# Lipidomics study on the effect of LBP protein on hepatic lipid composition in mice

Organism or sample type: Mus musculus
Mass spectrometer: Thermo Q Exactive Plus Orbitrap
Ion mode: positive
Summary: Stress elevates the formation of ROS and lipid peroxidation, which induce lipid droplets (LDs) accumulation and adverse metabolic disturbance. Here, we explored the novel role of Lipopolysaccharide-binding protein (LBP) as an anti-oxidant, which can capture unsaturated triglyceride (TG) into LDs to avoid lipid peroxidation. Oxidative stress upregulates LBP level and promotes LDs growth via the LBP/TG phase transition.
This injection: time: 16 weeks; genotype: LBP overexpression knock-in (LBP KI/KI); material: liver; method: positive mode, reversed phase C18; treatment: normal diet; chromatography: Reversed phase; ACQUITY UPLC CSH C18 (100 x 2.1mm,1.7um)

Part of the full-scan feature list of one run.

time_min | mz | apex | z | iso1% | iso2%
17.88 | 1091.9620 | 2.0e5 | - | - | -
17.88 | 553.5124 | 1.5e5 | - | - | -
17.88 | 307.2277 | 1.4e5 | - | - | -
17.90 | 918.8903 | 5.7e5 | 1 | 59 | -
17.90 | 312.2263 | 1.3e5 | - | - | -
17.90 | 381.3167 | 1.2e5 | - | - | -
17.92 | 269.2271 | 4.6e5 | - | - | -
17.92 | 880.9365 | 2.1e5 | - | - | -
17.92 | 900.8055 | 1.7e5 | - | - | -
17.92 | 1664.4978 | 1.7e5 | 1 | 124 | 88
17.92 | 832.7387 | 1.7e5 | - | - | -
17.92 | 903.8219 | 1.6e5 | - | - | -
17.92 | 925.7477 | 1.5e5 | - | - | -
17.92 | 302.2337 | 1.4e5 | - | - | -
17.92 | 1690.5135 | 1.3e5 | 1 | 139 | -
17.92 | 285.1706 | 1.2e5 | - | - | -
17.92 | 1687.5740 | 9.8e4 | - | - | -
17.92 | 514.4129 | 9.4e4 | - | - | -
17.92 | 483.4102 | 8.9e4 | - | - | -
17.92 | 281.1393 | 8.9e4 | - | - | -
17.92 | 219.7083 | 8.6e4 | - | - | -
17.92 | 211.1701 | 8.3e4 | - | - | -
17.92 | 214.1810 | 7.8e4 | - | - | -
17.94 | 988.9311 | 8.7e5 | 1 | 70 | -
17.94 | 1014.9480 | 1.7e5 | - | - | -
17.94 | 1746.5746 | 1.6e5 | - | - | -
17.94 | 626.5381 | 1.2e5 | - | - | -
17.94 | 427.3800 | 1.0e5 | - | - | -
17.94 | 323.1862 | 8.2e4 | - | - | -
17.97 | 1006.9789 | 5.1e5 | 1 | 73 | -
17.97 | 356.3536 | 2.2e5 | - | - | -
17.97 | 1694.5363 | 1.8e5 | - | - | -
17.97 | 843.7450 | 1.7e5 | - | - | -
17.97 | 344.2808 | 1.6e5 | - | - | -
17.97 | 343.1553 | 1.4e5 | - | - | -
17.97 | 432.2821 | 1.3e5 | - | - | -
17.97 | 840.7964 | 1.3e5 | - | - | -
17.97 | 344.2443 | 1.2e5 | - | - | -
17.97 | 447.3493 | 1.1e5 | - | - | -
17.97 | 316.2494 | 1.1e5 | - | - | -
17.97 | 269.1387 | 1.1e5 | - | - | -
17.97 | 439.3823 | 1.0e5 | - | - | -
17.97 | 505.3950 | 9.0e4 | - | - | -
17.97 | 486.3810 | 8.9e4 | - | - | -
17.99 | 301.5441 | 2.7e5 | - | - | -
17.99 | 288.2544 | 1.8e5 | - | - | -
17.99 | 325.2022 | 1.4e5 | - | - | -
17.99 | 295.1914 | 1.3e5 | - | - | -
17.99 | 233.1910 | 1.3e5 | - | - | -
17.99 | 537.1685 | 1.2e5 | - | - | -
17.99 | 446.3496 | 1.1e5 | - | - | -
17.99 | 210.0804 | 9.6e4 | - | - | -
17.99 | 926.7511 | 8.7e4 | - | - | -
17.99 | 311.1862 | 8.4e4 | - | - | -
18.01 | 874.7379 | 3.5e5 | 1 | 48 | -
18.01 | 1719.5485 | 2.5e5 | - | - | -
18.01 | 852.7085 | 2.3e5 | - | - | -
18.01 | 900.7538 | 1.7e5 | - | - | -
18.01 | 594.6577 | 1.7e5 | - | - | -
18.01 | 852.7268 | 1.5e5 | - | - | -
18.01 | 942.7379 | 1.5e5 | - | - | -
18.01 | 358.2600 | 1.3e5 | - | - | -
18.01 | 1007.6559 | 1.2e5 | - | - | -
18.01 | 270.2438 | 1.2e5 | - | - | -
18.01 | 295.1547 | 1.1e5 | - | - | -
18.01 | 261.0669 | 1.1e5 | - | - | -
18.01 | 340.2854 | 1.0e5 | - | - | -
18.01 | 453.3598 | 1.0e5 | - | - | -
18.03 | 976.9311 | 3.0e5 | 1 | 63 | -
18.03 | 852.9005 | 2.4e5 | - | - | -
18.03 | 275.2017 | 2.2e5 | - | - | -
18.03 | 915.7179 | 1.9e5 | 1 | 56 | 71
18.03 | 852.8823 | 1.8e5 | - | - | -
18.03 | 295.2643 | 1.7e5 | - | - | -
18.03 | 933.8678 | 1.2e5 | - | - | -
18.03 | 230.1478 | 1.2e5 | - | - | -
18.03 | 264.1968 | 1.1e5 | - | - | -
18.03 | 314.2419 | 9.2e4 | - | - | -
18.03 | 219.9528 | 8.6e4 | - | - | -
18.06 | 1049.9311 | 1.3e6 | 1 | 78 | -
18.06 | 1151.0519 | 8.3e5 | 1 | 95 | 44
18.06 | 1093.9732 | 3.8e5 | - | - | -
18.06 | 295.9577 | 2.5e5 | - | - | -
18.06 | 281.2122 | 2.1e5 | - | - | -
18.06 | 228.2332 | 1.7e5 | - | - | -
18.06 | 909.7887 | 1.6e5 | - | - | -
18.06 | 255.1965 | 1.5e5 | - | - | -
18.06 | 297.1706 | 9.7e4 | - | - | -
18.06 | 239.1499 | 8.7e4 | - | - | -
18.06 | 203.0921 | 8.3e4 | - | - | -
18.08 | 1137.0366 | 6.3e5 | 1 | 90 | -
18.08 | 327.0092 | 2.1e5 | - | - | -
18.08 | 1108.9863 | 2.0e5 | - | - | -
18.08 | 1035.6856 | 1.1e5 | - | - | -
18.08 | 313.2021 | 1.0e5 | - | - | -
18.08 | 244.1917 | 1.0e5 | - | - | -
18.08 | 226.9523 | 9.5e4 | - | - | -
18.08 | 259.1187 | 9.3e4 | - | - | -
18.08 | 207.1024 | 9.1e4 | - | - | -
18.10 | 793.6891 | 1.7e6 | 1 | 67 | 22
18.10 | 911.8073 | 7.1e5 | - | - | -
18.10 | 285.2585 | 3.7e5 | - | - | -
18.10 | 537.4479 | 3.4e5 | 1 | 54 | -
18.10 | 241.1808 | 2.1e5 | - | - | -
18.10 | 880.7349 | 1.8e5 | - | - | -
18.10 | 528.4286 | 1.2e5 | - | - | -
18.10 | 251.2379 | 1.1e5 | - | - | -
18.10 | 226.1811 | 1.1e5 | - | - | -
18.10 | 255.1235 | 9.8e4 | - | - | -
18.10 | 323.2593 | 8.0e4 | - | - | -
18.12 | 990.9469 | 1.2e6 | 1 | 72 | -
18.12 | 608.6734 | 1.0e6 | - | - | -
18.12 | 285.2071 | 2.5e5 | - | - | -
18.12 | 943.7469 | 2.1e5 | 1 | 63 | -
18.12 | 1016.9643 | 2.0e5 | - | - | -
18.12 | 880.9366 | 2.0e5 | - | - | -
18.12 | 265.1444 | 1.1e5 | - | - | -
18.12 | 249.1495 | 1.0e5 | - | - | -
18.12 | 984.8853 | 1.0e5 | - | - | -
18.12 | 205.1232 | 9.9e4 | - | - | -
18.12 | 439.3435 | 8.8e4 | - | - | -
18.12 | 873.7796 | 8.8e4 | - | - | -
18.12 | 300.2179 | 8.7e4 | - | - | -
18.14 | 622.6888 | 4.1e5 | - | - | -
18.14 | 1080.9725 | 1.6e5 | - | - | -
18.14 | 287.2420 | 1.2e5 | - | - | -
18.14 | 415.2132 | 1.1e5 | - | - | -
18.17 | 540.4495 | 1.7e5 | - | - | -
18.17 | 810.7578 | 1.3e5 | - | - | -
18.19 | 530.4076 | 1.6e5 | - | - | -
18.19 | 956.8555 | 8.4e4 | - | - | -
18.21 | 600.4704 | 1.3e5 | - | - | -
18.21 | 269.1388 | 9.9e4 | - | - | -
18.21 | 420.3206 | 8.8e4 | - | - | -
18.23 | 1094.9887 | 1.2e6 | 1 | 81 | 29
18.23 | 978.9466 | 6.3e5 | 1 | 72 | -
18.23 | 1099.9446 | 4.6e5 | 1 | 71 | -
18.23 | 1064.9425 | 2.4e5 | - | - | -
18.23 | 478.3911 | 1.9e5 | - | - | -
18.23 | 758.2252 | 1.6e5 | - | - | -
18.23 | 323.1865 | 1.1e5 | - | - | -
18.23 | 277.1809 | 9.7e4 | - | - | -
18.23 | 440.4116 | 9.2e4 | - | - | -
18.26 | 296.2313 | 3.4e5 | - | - | -
18.26 | 802.7010 | 1.2e5 | - | - | -
18.26 | 257.2121 | 1.0e5 | - | - | -
18.26 | 247.1702 | 9.4e4 | - | - | -
18.26 | 427.3072 | 9.2e4 | - | - | -
18.28 | 1049.9308 | 6.4e5 | 1 | 95 | 41
18.28 | 233.2273 | 1.1e5 | - | - | -
18.28 | 351.2543 | 1.1e5 | - | - | -
18.28 | 404.3023 | 1.0e5 | - | - | -
18.28 | 283.1549 | 9.3e4 | - | - | -
18.28 | 310.0099 | 8.9e4 | - | - | -
18.28 | 211.1701 | 8.3e4 | - | - | -
18.28 | 614.5390 | 8.2e4 | - | - | -
18.28 | 371.2441 | 7.8e4 | - | - | -
18.30 | 283.2836 | 1.4e5 | - | - | -
18.32 | 439.3820 | 1.2e5 | - | - | -
18.32 | 273.1706 | 9.7e4 | - | - | -
18.32 | 575.5067 | 9.1e4 | - | - | -
18.32 | 397.2967 | 9.1e4 | - | - | -
18.32 | 1691.5172 | 8.4e4 | - | - | -
18.34 | 650.7205 | 3.3e5 | - | - | -
18.34 | 311.1275 | 2.8e5 | - | - | -
18.34 | 852.8819 | 1.2e5 | - | - | -
18.34 | 900.8036 | 9.8e4 | - | - | -
18.34 | 523.4747 | 9.2e4 | - | - | -
18.34 | 872.7224 | 9.0e4 | - | - | -
18.34 | 393.1019 | 8.8e4 | - | - | -
18.34 | 312.2628 | 8.5e4 | - | - | -
18.34 | 231.1601 | 7.5e4 | - | - | -
18.37 | 764.5776 | 6.1e5 | - | - | -
18.37 | 225.2222 | 1.6e5 | - | - | -
18.37 | 664.7365 | 1.4e5 | - | - | -
18.37 | 759.2260 | 1.2e5 | - | - | -
18.37 | 469.3546 | 1.1e5 | - | - | -
18.37 | 272.2312 | 1.1e5 | - | - | -
18.37 | 369.3531 | 8.8e4 | - | - | -
18.37 | 315.1813 | 7.5e4 | - | - | -
18.39 | 1137.0371 | 1.1e6 | 1 | 85 | 37
18.39 | 1071.9136 | 7.6e5 | 1 | 75 | -
18.39 | 1092.9738 | 4.9e5 | 1 | 106 | -
18.39 | 1123.0200 | 2.2e5 | 1 | 69 | -
18.39 | 223.1702 | 2.0e5 | - | - | -
18.39 | 337.2748 | 1.9e5 | - | - | -
18.39 | 223.1338 | 1.7e5 | - | - | -
18.39 | 213.1494 | 1.2e5 | - | - | -
18.39 | 956.8537 | 1.1e5 | - | - | -
18.39 | 766.5840 | 1.0e5 | - | - | -
18.39 | 207.1753 | 1.0e5 | - | - | -
18.39 | 323.2593 | 7.9e4 | - | - | -
18.42 | 500.3970 | 1.3e5 | - | - | -
18.42 | 313.2020 | 1.3e5 | - | - | -
18.42 | 204.1240 | 9.4e4 | - | - | -
18.42 | 216.1603 | 9.2e4 | - | - | -
18.42 | 573.9026 | 9.2e4 | - | - | -
18.44 | 269.1388 | 1.2e5 | - | - | -
18.44 | 202.1082 | 1.0e5 | - | - | -
18.44 | 235.1339 | 9.3e4 | - | - | -
